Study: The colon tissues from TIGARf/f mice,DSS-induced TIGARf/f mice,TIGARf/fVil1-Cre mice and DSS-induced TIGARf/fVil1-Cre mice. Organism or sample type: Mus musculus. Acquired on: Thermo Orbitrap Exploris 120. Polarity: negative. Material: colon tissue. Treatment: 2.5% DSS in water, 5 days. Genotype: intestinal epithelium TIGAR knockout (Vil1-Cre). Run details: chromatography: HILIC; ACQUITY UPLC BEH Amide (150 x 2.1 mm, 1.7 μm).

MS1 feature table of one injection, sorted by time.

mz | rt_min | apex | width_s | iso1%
143.9915 | 7.43 | 2.4e5 | 3 | -
129.0194 | 7.46 | 5.1e5 | 5 | 6
85.0295 | 7.46 | 3.6e5 | 5 | -
103.0037 | 7.46 | 1.9e5 | 6 | -
301.0654 | 7.46 | 1.7e5 | 5 | 10
331.0136 | 7.47 | 5.1e5 | 7 | 10
173.0091 | 7.47 | 3.2e5 | 5 | 7
154.0122 | 7.47 | 3.1e5 | 11 | 6
309.0317 | 7.47 | 3.9e5 | 7 | 10
346.9868 | 7.47 | 2.3e5 | 7 | -
238.9897 | 7.47 | 1.7e5 | 11 | -
236.0152 | 7.48 | 4.7e5 | 12 | -
114.0197 | 7.48 | 2.5e5 | 3 | -
376.0898 | 7.48 | 1.8e5 | 3 | 26
258.0732 | 7.48 | 1.7e5 | 5 | -
415.9911 | 7.48 | 1.6e5 | 8 | 12
93.0207 | 7.48 | 1.8e5 | 7 | -
112.0517 | 7.49 | 2.1e5 | 9 | -
111.0088 | 7.49 | 1.7e5 | 3 | -
71.0138 | 7.49 | 2.0e5 | 5 | -
78.9590 | 7.50 | 3.2e5 | 2 | -
160.0615 | 7.51 | 8.2e5 | 3 | 7
116.9286 | 7.55 | 3.4e5 | 8 | -
71.0138 | 7.55 | 1.9e5 | 3 | -
254.9911 | 7.55 | 1.9e5 | 2 | -
83.0251 | 7.55 | 1.7e5 | 2 | -
93.0207 | 7.55 | 1.7e5 | 3 | -
225.0993 | 7.56 | 2.1e5 | 3 | 10
112.0517 | 7.56 | 2.0e5 | 5 | -
71.0138 | 7.58 | 1.8e5 | 3 | -
428.0586 | 7.59 | 2.2e5 | 9 | -
272.0888 | 7.60 | 3.9e5 | 3 | 11
307.1147 | 7.61 | 2.8e5 | 5 | 13
258.0385 | 7.61 | 2.5e5 | 3 | 7
116.9286 | 7.62 | 3.3e5 | 4 | -
71.0139 | 7.63 | 1.7e5 | 4 | -
429.9964 | 7.64 | 1.8e5 | 2 | 10
408.0149 | 7.64 | 3.0e5 | 3 | 12
78.9591 | 7.65 | 3.6e5 | 7 | -
558.0643 | 7.69 | 1.7e5 | 3 | 22
78.9590 | 7.70 | 4.0e5 | 4 | -
71.0138 | 7.70 | 1.7e5 | 5 | -
93.0207 | 7.70 | 1.8e5 | 3 | -
88.0404 | 7.71 | 3.4e5 | 2 | -
143.9915 | 7.71 | 2.8e5 | 12 | -
119.9470 | 7.72 | 1.6e5 | 14 | -
429.0579 | 7.75 | 3.0e5 | 2 | 13
78.9590 | 7.77 | 4.1e5 | 3 | -
116.9286 | 7.77 | 4.0e5 | 6 | -
398.1232 | 7.77 | 2.0e5 | 2 | 16
111.0200 | 7.77 | 2.9e5 | 1 | -
713.0333 | 7.77 | 1.7e5 | 3 | 25
112.9856 | 7.78 | 3.6e5 | 11 | -
710.0594 | 7.78 | 3.5e5 | 3 | 24
650.0379 | 7.78 | 3.4e5 | 2 | 17
83.0251 | 7.78 | 2.2e5 | 16 | -
732.0416 | 7.78 | 2.0e5 | 3 | 36
628.5572 | 7.78 | 1.8e5 | 2 | -
302.5336 | 7.78 | 1.4e6 | 2 | 20
323.0286 | 7.78 | 8.4e5 | 7 | 11
644.0309 | 7.78 | 5.6e5 | 3 | 22
88.0404 | 7.78 | 3.4e5 | 5 | -
171.0064 | 7.79 | 9.7e5 | 11 | 4
119.0170 | 7.79 | 3.8e5 | 58 | -
236.9879 | 7.79 | 3.7e5 | 2 | -
111.0201 | 7.79 | 3.3e5 | 2 | -
73.5673 | 7.79 | 3.0e5 | 1 | -
71.0139 | 7.79 | 3.0e5 | 3 | -
494.0470 | 7.79 | 2.5e5 | 2 | 21
103.0037 | 7.79 | 2.2e5 | 6 | -
111.0088 | 7.79 | 1.7e5 | 3 | -
78.9591 | 7.79 | 6.1e5 | 4 | -
645.0790 | 7.79 | 4.6e5 | 2 | 44
270.9317 | 7.79 | 1.7e5 | 1 | -
88.9880 | 7.79 | 1.6e5 | 2 | -
115.0037 | 7.79 | 1.3e6 | 3 | 4
684.0838 | 7.79 | 5.4e5 | 3 | 32
73.5674 | 7.79 | 4.9e5 | 2 | -
274.1045 | 7.79 | 3.5e5 | 3 | 13
219.0511 | 7.79 | 3.5e5 | 3 | 12
96.9696 | 7.79 | 2.6e5 | 5 | -
987.6246 | 7.79 | 1.8e5 | 2 | 71
744.1051 | 7.80 | 6.9e5 | 3 | 28
747.0789 | 7.80 | 2.2e5 | 3 | 28
562.0357 | 7.80 | 2.1e5 | 3 | 22
725.0982 | 7.80 | 1.8e5 | 3 | 32
361.0661 | 7.80 | 3.4e5 | 7 | -
398.1233 | 7.81 | 2.0e5 | 4 | 16
96.9601 | 7.86 | 2.5e5 | 1 | -
172.9579 | 7.86 | 1.9e5 | 41 | -
143.9915 | 7.87 | 2.7e5 | 5 | -
116.9286 | 7.89 | 5.6e5 | 7 | -
535.0372 | 7.89 | 4.3e5 | 2 | 17
101.0244 | 7.89 | 1.2e6 | 3 | -
115.0037 | 7.89 | 1.1e6 | 3 | -
621.0852 | 7.89 | 5.3e5 | 4 | 11
134.0177 | 7.90 | 1.7e5 | 4 | -
236.9880 | 7.90 | 8.0e5 | 1 | -
78.9591 | 7.90 | 5.7e5 | 4 | -
347.0393 | 7.90 | 5.1e5 | 14 | -
219.0511 | 7.90 | 3.4e5 | 2 | 10
635.1219 | 7.90 | 2.7e5 | 2 | 31
163.0248 | 7.90 | 2.1e5 | 4 | -
235.9915 | 7.90 | 2.0e5 | 1 | -
111.0088 | 7.90 | 2.0e5 | 3 | -
547.1211 | 7.91 | 9.9e5 | 2 | 19
428.0262 | 7.91 | 6.4e5 | 2 | 16
357.0059 | 7.91 | 4.3e5 | 2 | 10
603.0747 | 7.91 | 4.1e5 | 4 | -
135.0299 | 7.91 | 2.9e5 | 2 | -
569.1032 | 7.91 | 2.7e5 | 2 | 19
290.9676 | 7.91 | 2.1e5 | 8 | -
622.0670 | 7.91 | 1.6e5 | 6 | -
733.0891 | 7.91 | 1.6e5 | 2 | 26
585.0671 | 7.91 | 4.0e5 | 2 | 18
420.9955 | 7.91 | 3.7e5 | 2 | 12
268.9738 | 7.91 | 2.5e5 | 2 | -
398.0159 | 7.91 | 2.3e5 | 2 | -
711.1075 | 7.91 | 2.0e5 | 2 | 24
607.0498 | 7.91 | 1.9e5 | 2 | 16
207.9921 | 7.91 | 1.7e5 | 2 | -
444.0225 | 7.91 | 1.7e5 | 2 | -
196.9233 | 7.92 | 6.5e5 | 1 | -
176.9336 | 7.92 | 3.5e5 | 2 | -
97.9595 | 7.92 | 2.8e5 | 2 | -
216.9094 | 7.92 | 1.1e6 | 2 | -
196.8854 | 7.92 | 9.2e5 | 1 | -
156.9268 | 7.92 | 4.1e5 | 2 | -
175.9370 | 7.92 | 3.2e5 | 2 | -
200.9451 | 7.92 | 2.9e5 | 5 | -
336.8588 | 7.92 | 2.7e5 | 2 | -
253.9143 | 7.92 | 2.4e5 | 1 | -
254.9112 | 7.92 | 2.3e5 | 1 | -
456.8077 | 7.92 | 2.1e5 | 1 | -
330.8922 | 7.92 | 1.8e5 | 1 | -
238.8915 | 7.92 | 1.6e5 | 3 | -
134.8947 | 7.93 | 8.2e5 | 5 | -
88.9880 | 7.93 | 8.0e5 | 3 | -
196.8947 | 7.93 | 5.6e5 | 2 | -
270.9316 | 7.93 | 5.0e5 | 2 | -
288.9497 | 7.93 | 4.5e5 | 2 | -
272.8832 | 7.93 | 4.1e5 | 2 | -
330.9966 | 7.93 | 2.9e5 | 2 | -
136.8917 | 7.93 | 2.8e5 | 5 | -
270.9394 | 7.93 | 2.7e5 | 2 | -
312.8557 | 7.93 | 2.2e5 | 2 | -
158.9391 | 7.93 | 2.2e5 | 4 | -
288.8879 | 7.93 | 2.2e5 | 2 | -
260.8734 | 7.93 | 2.2e5 | 3 | -
210.9105 | 7.93 | 2.1e5 | 2 | -
238.9057 | 7.93 | 1.9e5 | 2 | -
94.9806 | 7.93 | 1.8e5 | 62 | -
309.8559 | 7.93 | 1.6e5 | 2 | -
310.8548 | 7.93 | 1.6e5 | 2 | -
240.8710 | 7.93 | 1.6e5 | 2 | -
115.0037 | 7.93 | 1.0e6 | 2 | -
236.9879 | 7.93 | 8.5e5 | 1 | -
116.9286 | 7.93 | 8.4e5 | 3 | -
195.9058 | 7.93 | 5.3e5 | 1 | 8
103.0037 | 7.93 | 2.6e5 | 4 | -
236.9531 | 7.93 | 2.6e5 | 2 | -
300.0490 | 7.93 | 2.4e5 | 12 | -
314.9652 | 7.93 | 2.2e5 | 1 | -
235.9916 | 7.93 | 2.2e5 | 1 | -
156.9598 | 7.93 | 2.0e5 | 4 | -
279.0348 | 7.93 | 1.8e5 | 1 | -
196.9035 | 7.93 | 1.7e5 | 2 | -
192.9114 | 7.93 | 1.6e5 | 1 | -
83.0251 | 7.94 | 2.1e5 | 11 | -
143.9915 | 7.96 | 2.8e5 | 4 | -
555.0648 | 8.00 | 3.7e5 | 3 | 18
467.0348 | 8.00 | 3.6e5 | 2 | 14
677.1125 | 8.00 | 3.5e5 | 4 | 23
603.0035 | 8.00 | 3.1e5 | 2 | 20
669.0327 | 8.00 | 2.9e5 | 2 | 20
71.0139 | 8.00 | 2.0e5 | 4 | -
609.0123 | 8.00 | 1.9e5 | 2 | 14
691.0147 | 8.00 | 1.7e5 | 2 | 24
116.9286 | 8.01 | 4.0e5 | 2 | -
628.1506 | 8.01 | 2.7e5 | 3 | 18
325.0307 | 8.01 | 1.5e5 | 5 | -
115.0037 | 8.03 | 1.0e6 | 4 | -
317.0991 | 8.03 | 8.7e5 | 2 | 13
236.9879 | 8.03 | 1.8e5 | 6 | -
798.0656 | 8.04 | 2.1e5 | 2 | 25
93.0207 | 8.04 | 1.9e5 | 27 | -
111.0088 | 8.04 | 1.8e5 | 6 | -
88.9880 | 8.04 | 9.5e5 | 4 | 3
454.0628 | 8.04 | 2.0e5 | 3 | 16
192.0180 | 8.05 | 1.2e6 | 3 | 4
289.9949 | 8.05 | 8.8e5 | 3 | 6
443.0460 | 8.05 | 6.9e5 | 4 | 10
865.1175 | 8.05 | 4.4e5 | 3 | 25
135.0299 | 8.05 | 3.3e5 | 3 | -
176.9359 | 8.05 | 3.0e5 | 3 | -
288.9497 | 8.05 | 2.8e5 | 3 | -
501.0303 | 8.05 | 1.7e5 | 2 | -
330.9968 | 8.05 | 1.6e5 | 3 | 14
120.9809 | 8.05 | 1.0e6 | 4 | -
632.1000 | 8.05 | 7.8e5 | 2 | 16
